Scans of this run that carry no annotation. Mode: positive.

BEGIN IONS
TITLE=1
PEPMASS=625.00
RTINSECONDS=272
84.960 143
97.969 37
133.087 44
201.047 87
229.142 31
273.168 262
279.095 89
296.201 999
297.205 201
311.185 48
351.181 33
421.240 39
591.359 45
613.341 989
614.344 253
615.348 48
END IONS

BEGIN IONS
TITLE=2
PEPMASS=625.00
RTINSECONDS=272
84.960 105
133.087 37
201.047 62
273.167 184
279.093 60
296.201 781
297.205 147
311.183 38
591.360 43
613.340 999
614.344 253
615.347 48
END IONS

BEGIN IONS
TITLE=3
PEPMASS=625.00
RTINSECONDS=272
84.960 92
133.086 37
201.047 49
273.168 175
279.093 55
296.201 601
297.204 112
311.182 37
449.310 36
591.358 35
613.340 999
614.344 256
615.349 54
END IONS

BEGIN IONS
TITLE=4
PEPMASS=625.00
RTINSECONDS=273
84.960 129
97.969 31
133.088 54
201.047 78
273.167 154
279.094 84
296.201 493
297.204 88
311.183 45
449.310 49
591.357 43
613.340 999
614.343 259
615.346 44
END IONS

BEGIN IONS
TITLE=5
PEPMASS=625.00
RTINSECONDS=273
84.960 198
97.969 47
133.086 41
140.068 31
149.026 36
201.047 113
229.140 39
273.168 187
279.095 111
296.202 452
297.205 68
311.183 73
351.185 46
449.311 100
591.363 42
613.341 999
614.345 247
615.347 51
END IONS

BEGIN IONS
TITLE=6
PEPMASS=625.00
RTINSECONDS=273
84.960 326
91.055 57
97.968 67
140.069 61
149.024 73
201.047 158
229.142 77
249.111 53
273.168 245
279.094 180
294.187 96
296.201 397
297.206 75
311.184 121
351.184 73
449.311 187
613.341 999
614.344 230
END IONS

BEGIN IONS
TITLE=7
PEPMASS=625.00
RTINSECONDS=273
84.960 643
97.969 165
114.092 108
140.069 113
149.026 155
201.048 344
205.081 129
229.142 140
273.167 371
279.094 333
294.186 292
296.202 380
311.184 206
337.211 111
351.185 208
449.311 396
613.341 999
614.345 212
END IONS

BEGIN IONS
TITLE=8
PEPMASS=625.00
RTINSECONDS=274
84.960 999
91.055 224
97.969 248
114.091 224
149.024 283
201.047 551
205.080 212
229.142 226
273.168 569
279.094 627
294.186 435
296.202 235
311.184 354
337.210 235
351.185 259
449.311 639
450.313 143
613.342 587
END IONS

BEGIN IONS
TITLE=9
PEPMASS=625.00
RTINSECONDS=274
84.960 999
97.969 259
114.092 236
140.069 184
149.024 301
201.047 554
205.080 242
229.142 189
273.168 577
279.094 586
294.185 431
301.077 160
311.183 363
337.211 303
351.184 306
449.310 721
450.315 177
613.343 208
END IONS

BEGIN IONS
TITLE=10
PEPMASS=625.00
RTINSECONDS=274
84.960 978
91.055 253
97.970 246
114.092 237
149.023 327
201.047 490
205.083 233
207.067 250
229.142 250
273.168 691
279.095 492
294.186 229
311.183 396
337.210 336
351.182 252
421.112 204
449.310 999
450.314 165
END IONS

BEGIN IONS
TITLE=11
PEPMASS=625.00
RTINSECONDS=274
84.960 752
91.054 146
97.970 162
114.092 155
140.070 135
149.023 348
201.046 331
207.066 169
229.143 149
273.168 603
279.094 419
294.186 153
311.183 299
337.210 251
351.180 172
421.111 173
449.310 999
450.313 198
END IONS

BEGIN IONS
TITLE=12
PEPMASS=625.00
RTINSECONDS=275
84.960 481
91.055 109
97.969 119
114.091 85
121.030 85
140.069 103
149.024 255
201.047 264
207.066 136
273.168 431
279.095 288
296.146 93
311.182 188
337.210 129
351.181 81
421.112 117
449.311 999
450.313 173
END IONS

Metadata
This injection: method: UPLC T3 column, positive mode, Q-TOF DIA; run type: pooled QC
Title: CoverCrop RootExudates LCMS/MS DIA
Keywords: cover crops, root exudates
Accession: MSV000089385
